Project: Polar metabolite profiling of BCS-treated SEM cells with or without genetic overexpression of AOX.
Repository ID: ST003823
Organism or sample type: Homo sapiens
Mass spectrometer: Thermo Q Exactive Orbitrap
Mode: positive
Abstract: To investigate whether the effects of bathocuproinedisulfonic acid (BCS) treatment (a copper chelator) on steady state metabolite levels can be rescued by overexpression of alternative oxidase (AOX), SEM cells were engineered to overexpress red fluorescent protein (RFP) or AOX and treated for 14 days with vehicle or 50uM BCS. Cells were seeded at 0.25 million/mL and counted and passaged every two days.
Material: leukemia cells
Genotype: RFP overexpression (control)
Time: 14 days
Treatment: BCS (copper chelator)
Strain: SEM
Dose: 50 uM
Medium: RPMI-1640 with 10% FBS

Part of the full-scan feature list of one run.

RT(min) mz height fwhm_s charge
3.00 722.503 6.0e4 59 -
3.00 212.128 5.7e4 21 -
3.00 287.221 5.5e4 11 -
3.00 343.293 5.4e4 11 -
3.00 131.060 5.3e4 23 -
3.00 103.955 5.3e4 23 -
3.00 394.350 5.0e4 20 -
3.00 330.007 4.8e4 29 -
3.00 175.123 3.7e4 17 -
3.02 158.117 3.8e5 15 -
3.02 284.933 1.0e5 44 -
3.02 182.092 9.3e4 29 -
3.02 377.164 8.9e4 119 -
3.02 314.180 8.2e4 23 -
3.02 217.093 6.4e4 9 -
3.02 221.138 4.8e4 21 -
3.02 370.043 4.8e4 24 -
3.02 420.018 4.1e4 9 -
3.05 83.060 4.7e5 17 -
3.05 355.061 2.4e5 14 -
3.05 166.090 2.0e5 29 -
3.05 139.086 1.8e5 17 -
3.05 90.055 1.2e5 18 -
3.05 134.081 7.8e4 17 -
3.05 297.133 7.1e4 60 -
3.05 242.222 6.3e4 40 -
3.05 294.205 6.2e4 12 -
3.05 537.019 6.1e4 30 -
3.05 365.205 5.0e4 44 -
3.05 99.055 4.7e4 15 -
3.07 200.055 3.2e5 17 -
3.07 146.980 3.1e5 39 -
3.07 523.078 2.0e5 27 -
3.07 410.040 1.7e5 53 -
3.07 475.072 1.5e5 23 -
3.07 114.055 4.9e4 27 -
3.07 89.107 4.4e4 14 -
3.07 185.164 4.1e4 17 -
3.10 142.122 3.2e5 33 -
3.10 761.984 1.4e5 26 1
